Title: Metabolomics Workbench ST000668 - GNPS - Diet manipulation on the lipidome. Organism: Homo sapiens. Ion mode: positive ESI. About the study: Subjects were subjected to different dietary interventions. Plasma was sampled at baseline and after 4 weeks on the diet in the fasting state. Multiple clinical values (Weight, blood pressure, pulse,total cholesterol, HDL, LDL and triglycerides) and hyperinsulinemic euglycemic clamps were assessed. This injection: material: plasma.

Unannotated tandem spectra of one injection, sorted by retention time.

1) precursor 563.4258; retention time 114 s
pic 563.4263 / 39, pic 560.3078 / 44, pic 544.3358 / 100, pic 532.3351 / 6, pic 524.3613 / 5, pic 501.2352 / 8, pic 485.2606 / 65, pic 339.2863 / 5, pic 339.2496 / 8

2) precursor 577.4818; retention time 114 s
pic 577.4760 / 7, pic 563.4251 / 50, pic 563.3099 / 5, pic 560.3096 / 37, pic 544.3359 / 100, pic 532.3383 / 7, pic 524.3624 / 5, pic 501.2369 / 4, pic 485.2616 / 52, pic 339.2491 / 17

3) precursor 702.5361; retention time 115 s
pic 702.5344 / 100, pic 658.5091 / 90, pic 615.4791 / 11, pic 614.4816 / 4, pic 503.3029 / 15, pic 459.2784 / 12, pic 177.1114 / 4, pic 133.0849 / 7

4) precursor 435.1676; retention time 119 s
pic 435.1702 / 100, pic 417.1863 / 9, pic 409.3465 / 11, pic 409.3204 / 58, pic 229.0018 / 71, pic 183.0519 / 5, pic 183.0400 / 30, pic 165.0305 / 44, pic 159.0168 / 9, pic 149.0224 / 5, pic 147.0201 / 13, pic 135.0225 / 16, pic 117.0088 / 10, pic 83.0513 / 6

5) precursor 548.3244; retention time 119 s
pic 531.2723 / 34, pic 530.3599 / 3, pic 526.4291 / 100, pic 509.4009 / 8, pic 489.2368 / 4, pic 397.1996 / 4, pic 327.2002 / 41, pic 263.1280 / 3, pic 184.0720 / 13, pic 177.1108 / 3, pic 133.0852 / 3, pic 133.0643 / 3, pic 119.0848 / 15

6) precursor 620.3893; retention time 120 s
pic 620.3862 / 24, pic 575.4102 / 100, pic 570.4547 / 47, pic 553.4279 / 3, pic 371.2270 / 13, pic 184.0723 / 9

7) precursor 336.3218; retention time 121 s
pic 336.3226 / 10, pic 319.2873 / 9, pic 303.2304 / 100, pic 285.2190 / 16, pic 267.2080 / 7, pic 233.1517 / 4, pic 183.1163 / 6, pic 175.1470 / 9, pic 173.1315 / 4, pic 151.0956 / 14, pic 147.1152 / 5, pic 145.1005 / 9, pic 133.1059 / 4, pic 131.0869 / 10

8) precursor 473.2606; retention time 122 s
pic 473.2654 / 22, pic 348.2892 / 65, pic 336.3257 / 12, pic 319.2993 / 10, pic 303.2317 / 100, pic 285.2177 / 17, pic 267.2086 / 13, pic 243.2104 / 5, pic 205.1210 / 6, pic 183.1158 / 11, pic 175.1456 / 8, pic 157.1007 / 5, pic 151.0941 / 5, pic 59.0633 / 7

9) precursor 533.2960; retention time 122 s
pic 482.4029 / 100, pic 482.3556 / 12, pic 474.2653 / 55, pic 473.2615 / 10, pic 465.3763 / 18, pic 328.2923 / 4, pic 283.1743 / 52, pic 177.1108 / 4, pic 146.9804 / 4, pic 104.1074 / 3

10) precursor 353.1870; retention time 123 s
pic 336.3129 / 100, pic 159.0200 / 28, pic 147.1189 / 20, pic 147.1095 / 17, pic 133.1003 / 6, pic 127.0858 / 12, pic 83.0492 / 76, pic 81.0734 / 7, pic 57.0720 / 54, pic 55.0597 / 57, pic 53.0423 / 4

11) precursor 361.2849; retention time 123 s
pic 353.3242 / 19, pic 353.1918 / 21, pic 336.2957 / 18, pic 147.1165 / 8, pic 59.0618 / 100

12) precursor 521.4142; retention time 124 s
pic 510.3540 / 100, pic 492.3430 / 17, pic 327.2896 / 6, pic 184.0731 / 84, pic 124.9994 / 5

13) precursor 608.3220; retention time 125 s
pic 608.3221 / 13, pic 589.3259 / 100, pic 576.3284 / 39, pic 532.3340 / 4, pic 531.2723 / 27

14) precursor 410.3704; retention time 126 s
pic 410.3739 / 12, pic 352.3225 / 100, pic 335.2959 / 77, pic 226.1768 / 5, pic 161.1335 / 5, pic 153.1246 / 6, pic 151.1501 / 5, pic 149.1324 / 5, pic 141.1261 / 5, pic 137.1328 / 8, pic 135.1137 / 9, pic 133.1010 / 4, pic 121.1056 / 6, pic 59.0622 / 45

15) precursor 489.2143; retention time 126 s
pic 489.2148 / 48, pic 466.4117 / 25, pic 438.3784 / 98, pic 438.3007 / 6, pic 433.1538 / 75, pic 421.3515 / 50, pic 377.0907 / 80, pic 352.3219 / 7, pic 335.2938 / 5, pic 321.0294 / 29, pic 239.1489 / 100, pic 195.1213 / 4, pic 165.0304 / 6, pic 147.0201 / 14

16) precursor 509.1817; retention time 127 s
pic 506.3589 / 5, pic 506.2418 / 10, pic 493.2085 / 3, pic 489.2143 / 62, pic 433.1527 / 67, pic 377.0906 / 100, pic 335.1766 / 6, pic 321.0282 / 50, pic 279.1139 / 5, pic 271.2043 / 4, pic 241.0600 / 4, pic 223.0504 / 7, pic 165.0304 / 6, pic 147.0197 / 9

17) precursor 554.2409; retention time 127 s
pic 509.3812 / 22, pic 509.1829 / 14, pic 506.3591 / 10, pic 506.2443 / 18, pic 493.2097 / 9, pic 489.2144 / 72, pic 453.1175 / 5, pic 437.1450 / 6, pic 433.1518 / 73, pic 381.0843 / 7, pic 377.0902 / 100, pic 335.1728 / 5, pic 321.0280 / 49, pic 223.0509 / 5

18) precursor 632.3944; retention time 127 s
pic 632.3889 / 31, pic 554.4644 / 6, pic 554.2583 / 100, pic 513.1973 / 5, pic 509.3778 / 13, pic 509.1832 / 10, pic 493.2072 / 5, pic 489.2187 / 44, pic 433.1529 / 41, pic 377.0894 / 50, pic 335.1798 / 5, pic 321.0283 / 20, pic 279.1111 / 4, pic 102.1285 / 15

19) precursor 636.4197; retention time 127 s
pic 636.4227 / 89, pic 632.3925 / 58, pic 554.4653 / 6, pic 554.2568 / 100, pic 509.3768 / 14, pic 509.1855 / 9, pic 506.2415 / 10, pic 493.2067 / 7, pic 489.2184 / 42, pic 437.1497 / 6, pic 433.1544 / 39, pic 377.0900 / 49, pic 321.0277 / 16, pic 184.0726 / 48

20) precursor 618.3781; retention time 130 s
pic 618.3765 / 100, pic 569.4157 / 12, pic 569.2266 / 51, pic 548.3003 / 3, pic 531.2710 / 32, pic 411.1784 / 2, pic 397.2007 / 3, pic 263.1271 / 3, pic 88.1130 / 27

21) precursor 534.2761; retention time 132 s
pic 534.2717 / 36, pic 511.3574 / 100, pic 511.1973 / 53, pic 510.3539 / 4, pic 493.3471 / 10, pic 489.2134 / 3, pic 482.4035 / 17, pic 455.1342 / 21, pic 443.3328 / 16, pic 433.1524 / 59, pic 377.0889 / 9, pic 283.1739 / 5, pic 185.0755 / 6, pic 184.0726 / 23

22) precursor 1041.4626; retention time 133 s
pic 1041.4633 / 34, pic 1036.5065 / 21, pic 553.2552 / 100, pic 548.2989 / 25, pic 531.2736 / 66, pic 511.3578 / 22, pic 510.3534 / 31, pic 397.1982 / 3

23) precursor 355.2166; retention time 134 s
pic 331.2143 / 66, pic 313.2061 / 100, pic 295.1913 / 34, pic 119.0161 / 3, pic 56.9684 / 7

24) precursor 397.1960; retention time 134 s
pic 391.2759 / 4, pic 373.2568 / 4, pic 355.2796 / 100, pic 349.2410 / 3, pic 331.2132 / 35, pic 313.2047 / 21, pic 119.0842 / 11

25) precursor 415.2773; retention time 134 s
pic 397.1968 / 5, pic 373.2617 / 12, pic 373.2231 / 7, pic 355.2807 / 100, pic 332.2154 / 4, pic 331.2142 / 47, pic 314.2072 / 3, pic 313.2046 / 51, pic 295.1898 / 3, pic 119.0847 / 6

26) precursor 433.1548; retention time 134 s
pic 433.1532 / 100, pic 422.3829 / 21, pic 415.2812 / 20, pic 377.0897 / 26, pic 373.2619 / 23, pic 355.2808 / 73, pic 355.2543 / 15, pic 335.1768 / 10, pic 331.2145 / 46, pic 321.0264 / 19, pic 313.2032 / 45, pic 279.1155 / 10, pic 271.2064 / 10, pic 223.0511 / 9

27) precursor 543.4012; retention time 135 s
pic 543.3951 / 12, pic 531.3748 / 15, pic 531.2716 / 74, pic 531.1682 / 4, pic 510.3531 / 100, pic 508.3712 / 9, pic 492.3441 / 9, pic 411.1774 / 3, pic 397.1995 / 6, pic 307.1153 / 5, pic 263.1270 / 4, pic 184.0725 / 9, pic 133.0646 / 6, pic 119.0856 / 7

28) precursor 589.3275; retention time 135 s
pic 589.3248 / 100, pic 576.3286 / 38, pic 543.3981 / 2, pic 531.2718 / 32, pic 510.3527 / 6, pic 411.1794 / 2, pic 397.1982 / 5, pic 307.1134 / 1, pic 263.1263 / 5, pic 119.0847 / 3, pic 59.0628 / 20

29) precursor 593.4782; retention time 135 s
pic 589.4291 / 9, pic 589.3244 / 100, pic 576.3287 / 26, pic 531.2706 / 20, pic 510.3549 / 4

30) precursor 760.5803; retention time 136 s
pic 760.5727 / 42, pic 615.4554 / 100, pic 593.4709 / 16, pic 589.4290 / 3, pic 589.3234 / 39, pic 580.4927 / 4, pic 576.3260 / 10, pic 575.4645 / 11, pic 557.4516 / 4, pic 547.3291 / 6, pic 531.2695 / 8, pic 337.2328 / 5, pic 133.0855 / 3

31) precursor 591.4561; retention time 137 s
pic 591.4575 / 48, pic 506.3615 / 13, pic 506.2413 / 14, pic 489.2151 / 83, pic 473.3613 / 5, pic 437.1437 / 5, pic 433.1527 / 64, pic 399.3067 / 29, pic 377.0905 / 100, pic 335.1778 / 5, pic 321.0280 / 42, pic 165.0312 / 5, pic 147.0203 / 7, pic 59.0621 / 7

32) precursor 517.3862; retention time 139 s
pic 517.3810 / 48, pic 383.3302 / 54, pic 383.2001 / 100, pic 378.3519 / 15, pic 378.2656 / 22, pic 361.1842 / 7, pic 323.1786 / 10, pic 301.2109 / 15, pic 239.1583 / 11, pic 237.1434 / 17, pic 211.0554 / 8, pic 159.1156 / 12, pic 151.0956 / 16, pic 147.0782 / 12

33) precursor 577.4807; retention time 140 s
pic 577.4802 / 7, pic 548.3029 / 12, pic 546.3514 / 12, pic 532.2768 / 14, pic 531.2728 / 100, pic 524.3679 / 12, pic 487.2785 / 3, pic 411.1787 / 6, pic 397.1991 / 10, pic 307.1174 / 4, pic 263.1267 / 12, pic 133.0640 / 6, pic 120.0884 / 4, pic 119.0850 / 19

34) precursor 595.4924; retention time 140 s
pic 595.4854 / 3, pic 584.4718 / 100, pic 577.4806 / 6, pic 577.3312 / 5, pic 567.4447 / 3, pic 532.2773 / 3, pic 531.2719 / 12, pic 371.2255 / 35, pic 177.1112 / 5, pic 133.0852 / 4

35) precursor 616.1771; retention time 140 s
pic 616.1730 / 26, pic 595.4878 / 6, pic 595.4321 / 9, pic 584.4709 / 100, pic 577.4805 / 8, pic 577.3290 / 6, pic 567.4464 / 3, pic 559.4727 / 4, pic 532.2729 / 3, pic 531.2701 / 13, pic 371.2261 / 28, pic 177.1122 / 3

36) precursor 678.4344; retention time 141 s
pic 678.4363 / 17, pic 650.4361 / 100, pic 618.1807 / 6, pic 616.4597 / 12, pic 616.1755 / 12, pic 584.4709 / 26, pic 577.4804 / 3, pic 371.2295 / 5, pic 184.0725 / 31

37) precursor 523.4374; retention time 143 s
pic 523.4333 / 12, pic 505.4238 / 9, pic 505.3500 / 4, pic 437.2599 / 4, pic 403.2124 / 11, pic 377.2646 / 100, pic 377.1985 / 7, pic 377.0859 / 6, pic 335.0338 / 5, pic 292.9850 / 5, pic 195.1238 / 3, pic 185.0764 / 3, pic 184.0722 / 17, pic 59.0626 / 6

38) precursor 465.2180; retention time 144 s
pic 391.3573 / 7, pic 391.2791 / 11, pic 331.1460 / 13, pic 248.1210 / 5, pic 237.1620 / 15, pic 235.1486 / 24, pic 223.1501 / 5, pic 220.1266 / 8, pic 209.0796 / 7, pic 167.0328 / 29, pic 152.0879 / 6, pic 149.0228 / 100, pic 131.0830 / 7, pic 119.0885 / 19

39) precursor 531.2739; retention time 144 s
pic 531.2720 / 26, pic 496.4183 / 100, pic 496.3388 / 29, pic 479.3947 / 12, pic 472.3067 / 4, pic 331.1442 / 4, pic 283.1748 / 78, pic 235.1476 / 5, pic 184.0731 / 14, pic 177.1127 / 8, pic 149.0227 / 5, pic 133.0848 / 7, pic 133.0648 / 7, pic 119.0856 / 46

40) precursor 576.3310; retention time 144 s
pic 576.3260 / 38, pic 531.3799 / 13, pic 531.2713 / 73, pic 496.4193 / 100, pic 496.3393 / 29, pic 479.3907 / 13, pic 472.2939 / 9, pic 411.1769 / 7, pic 397.2001 / 10, pic 283.1742 / 61, pic 263.1260 / 13, pic 184.0711 / 9, pic 133.0646 / 15, pic 119.0848 / 58

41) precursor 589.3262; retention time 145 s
pic 589.3259 / 75, pic 576.3289 / 53, pic 531.3779 / 17, pic 531.2745 / 96, pic 496.4195 / 100, pic 496.3373 / 27, pic 479.3957 / 15, pic 411.1778 / 9, pic 397.1975 / 9, pic 307.1158 / 7, pic 283.1744 / 47, pic 263.1255 / 12, pic 133.0649 / 7, pic 59.0631 / 36

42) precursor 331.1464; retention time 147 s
pic 331.1442 / 14, pic 327.3455 / 31, pic 327.2364 / 78, pic 327.2221 / 100, pic 327.0722 / 42, pic 235.1556 / 12, pic 220.1246 / 17, pic 153.0685 / 10, pic 149.0249 / 13, pic 145.1000 / 6, pic 91.0524 / 5, pic 59.0642 / 6

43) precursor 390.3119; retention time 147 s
pic 349.1573 / 6, pic 327.2287 / 100, pic 327.0747 / 14, pic 319.2936 / 5, pic 251.1549 / 5, pic 236.1127 / 9, pic 235.1465 / 25, pic 220.1220 / 25, pic 129.0716 / 5

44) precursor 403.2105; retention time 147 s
pic 403.2133 / 9, pic 390.3150 / 13, pic 372.3038 / 8, pic 336.3312 / 16, pic 331.1466 / 19, pic 327.3573 / 12, pic 327.2272 / 100, pic 327.0729 / 31, pic 319.2893 / 15, pic 236.2233 / 7, pic 235.1486 / 7, pic 225.0665 / 10, pic 220.1238 / 31, pic 149.0167 / 8

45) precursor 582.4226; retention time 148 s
pic 582.4235 / 9, pic 562.3248 / 29, pic 561.3752 / 6, pic 545.4025 / 27, pic 524.3705 / 100, pic 506.3599 / 5, pic 503.2531 / 5, pic 184.0730 / 12

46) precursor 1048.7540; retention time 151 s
pic 546.3527 / 100, pic 525.3734 / 8, pic 524.3716 / 8, pic 487.2792 / 64, pic 341.3045 / 5

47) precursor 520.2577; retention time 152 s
pic 503.2341 / 8, pic 482.3254 / 23, pic 464.3109 / 6, pic 457.3488 / 100, pic 433.1573 / 6, pic 377.0889 / 8, pic 341.3036 / 19, pic 331.1493 / 3

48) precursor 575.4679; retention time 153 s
pic 575.4670 / 5, pic 540.4450 / 100, pic 523.4172 / 12, pic 520.3393 / 5, pic 503.2298 / 6, pic 482.3236 / 14, pic 457.3486 / 52, pic 433.1507 / 4, pic 377.0916 / 6, pic 341.3048 / 7, pic 327.2000 / 47, pic 321.0266 / 4, pic 177.1121 / 4, pic 133.0848 / 6

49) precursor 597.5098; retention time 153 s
pic 583.3841 / 38, pic 540.4469 / 9, pic 525.3742 / 6, pic 457.3472 / 5, pic 219.1737 / 100

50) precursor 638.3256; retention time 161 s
pic 621.3074 / 5, pic 619.4887 / 42, pic 582.2452 / 100, pic 581.2406 / 14, pic 550.3843 / 6, pic 526.1824 / 22, pic 525.1782 / 8, pic 470.1180 / 4, pic 394.0884 / 4, pic 393.0854 / 5, pic 339.2498 / 4, pic 337.0228 / 6

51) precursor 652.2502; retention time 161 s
pic 638.3073 / 100, pic 582.2443 / 66, pic 581.2425 / 10, pic 526.1821 / 18, pic 525.1782 / 6, pic 470.1196 / 4, pic 394.0881 / 4, pic 393.0862 / 5, pic 337.0237 / 6

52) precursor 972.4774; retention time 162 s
pic 972.4827 / 21, pic 655.3351 / 5, pic 654.3311 / 39, pic 638.3109 / 21, pic 637.3032 / 100, pic 581.2425 / 13

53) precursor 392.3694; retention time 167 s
pic 392.3711 / 50, pic 364.3416 / 58, pic 364.2595 / 3, pic 347.3141 / 71, pic 168.0358 / 3, pic 167.0329 / 6, pic 151.0958 / 100, pic 150.0261 / 15, pic 149.0231 / 33

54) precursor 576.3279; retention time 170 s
pic 576.3307 / 35, pic 569.2283 / 5, pic 553.2560 / 38, pic 531.2745 / 100, pic 411.1800 / 5, pic 397.2002 / 10, pic 307.1164 / 4, pic 263.1275 / 9, pic 133.0643 / 6, pic 119.0858 / 32

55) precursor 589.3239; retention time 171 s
pic 589.3260 / 35, pic 576.3298 / 32, pic 569.2297 / 3, pic 553.2540 / 22, pic 531.2742 / 100, pic 411.1808 / 5, pic 397.2021 / 9, pic 307.1190 / 4, pic 263.1287 / 11, pic 133.0652 / 5, pic 119.0854 / 7, pic 59.0626 / 34

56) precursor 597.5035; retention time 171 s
pic 589.3273 / 67, pic 576.3317 / 35, pic 569.2206 / 3, pic 553.2542 / 24, pic 531.2739 / 100, pic 411.1799 / 5, pic 397.1998 / 8, pic 263.1287 / 7

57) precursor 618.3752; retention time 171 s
pic 618.3770 / 27, pic 597.4495 / 48, pic 597.2669 / 4, pic 589.3244 / 59, pic 576.3325 / 33, pic 562.4845 / 4, pic 553.2570 / 21, pic 544.4794 / 4, pic 531.2716 / 100, pic 411.1752 / 6, pic 397.1987 / 8, pic 299.2610 / 4, pic 263.1284 / 5, pic 88.1128 / 30

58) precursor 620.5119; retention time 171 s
pic 618.4800 / 22, pic 618.3774 / 11, pic 617.5124 / 3, pic 597.4485 / 14, pic 589.3246 / 14, pic 576.3325 / 9, pic 553.2526 / 7, pic 531.2763 / 20, pic 433.1525 / 7, pic 340.2550 / 30, pic 339.2502 / 100, pic 337.2350 / 4

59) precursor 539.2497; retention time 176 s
pic 539.2507 / 14, pic 510.3883 / 100, pic 184.0719 / 13, pic 159.0788 / 9

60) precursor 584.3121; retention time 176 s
pic 584.3107 / 34, pic 539.3855 / 31, pic 539.2521 / 55, pic 510.3887 / 100, pic 483.1915 / 7, pic 231.0763 / 5, pic 184.0723 / 11, pic 175.0141 / 4, pic 159.0791 / 23
